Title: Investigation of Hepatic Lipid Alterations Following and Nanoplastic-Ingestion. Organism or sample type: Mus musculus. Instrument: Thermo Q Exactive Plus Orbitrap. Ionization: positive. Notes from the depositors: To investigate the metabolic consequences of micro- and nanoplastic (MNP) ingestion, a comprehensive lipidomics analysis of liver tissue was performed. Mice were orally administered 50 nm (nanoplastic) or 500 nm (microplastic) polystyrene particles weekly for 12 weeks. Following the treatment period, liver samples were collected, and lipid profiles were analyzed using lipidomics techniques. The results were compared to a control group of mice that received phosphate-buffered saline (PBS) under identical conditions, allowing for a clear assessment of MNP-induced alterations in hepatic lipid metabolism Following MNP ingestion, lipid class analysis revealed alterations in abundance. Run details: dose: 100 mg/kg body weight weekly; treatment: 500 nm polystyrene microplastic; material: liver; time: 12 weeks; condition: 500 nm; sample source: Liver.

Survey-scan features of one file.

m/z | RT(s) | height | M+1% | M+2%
398.2743 | 662 | 3.7e4 | - | -
428.2848 | 662 | 2.8e4 | - | -
391.1724 | 662 | 2.3e4 | - | -
412.2902 | 662 | 2.2e4 | - | -
383.2422 | 662 | 1.2e4 | - | -
426.4297 | 662 | 1.1e4 | - | -
409.1469 | 662 | 3.0e4 | - | -
424.1653 | 662 | 2.9e4 | - | -
408.2516 | 662 | 2.5e4 | - | -
390.3206 | 662 | 2.2e4 | - | -
429.2267 | 662 | 2.2e4 | - | -
390.1241 | 662 | 2.1e4 | - | -
399.7477 | 662 | 1.9e4 | - | -
428.3810 | 662 | 1.9e4 | - | -
408.3681 | 662 | 1.2e4 | - | -
394.2431 | 663 | 2.4e4 | - | -
385.2734 | 663 | 1.4e5 | - | -
383.3152 | 663 | 2.0e4 | - | -
404.3003 | 663 | 1.2e4 | - | -
383.2062 | 664 | 6.2e4 | - | -
405.2227 | 664 | 3.5e4 | - | -
380.3367 | 664 | 3.2e4 | - | -
416.2666 | 664 | 3.0e4 | - | -
398.8108 | 664 | 2.8e4 | - | -
395.2787 | 664 | 2.3e4 | - | -
384.3469 | 664 | 1.1e4 | - | -
408.2228 | 664 | 1.1e4 | - | -
427.3565 | 664 | 1.1e4 | - | -
380.2430 | 664 | 2.2e4 | - | -
397.2428 | 664 | 2.2e4 | - | -
409.2945 | 664 | 1.4e4 | - | -
423.2742 | 664 | 1.0e4 | - | -
386.2167 | 664 | 8.8e3 | - | -
413.3774 | 665 | 2.9e4 | - | -
396.1708 | 665 | 1.3e4 | - | -
397.2944 | 665 | 2.6e4 | - | -
416.3363 | 665 | 2.2e4 | - | -
385.1204 | 665 | 1.1e4 | - | -
405.3723 | 665 | 9.1e3 | - | -
394.2068 | 665 | 8.3e3 | - | -
411.3446 | 666 | 3.1e4 | - | -
400.3781 | 666 | 3.0e4 | - | -
414.3576 | 666 | 2.5e4 | - | -
384.3107 | 666 | 1.3e4 | - | -
427.2344 | 666 | 1.1e4 | - | -
382.2433 | 667 | 4.0e4 | - | -
407.3923 | 667 | 2.5e4 | - | -
417.3355 | 667 | 2.1e4 | - | -
403.1938 | 667 | 9.2e3 | - | -
428.2125 | 667 | 1.9e4 | - | -
414.3939 | 667 | 1.3e4 | - | -
425.1777 | 668 | 3.1e4 | - | -
384.3702 | 668 | 9.5e3 | - | -
390.1810 | 668 | 1.4e4 | - | -
412.4145 | 669 | 2.8e4 | - | -
420.2584 | 669 | 1.4e4 | - | -
382.4040 | 669 | 8.5e3 | - | -
383.2465 | 669 | 2.0e4 | - | -
424.2818 | 670 | 4.3e4 | - | -
430.3523 | 670 | 1.2e4 | - | -
398.2744 | 671 | 3.8e4 | - | -
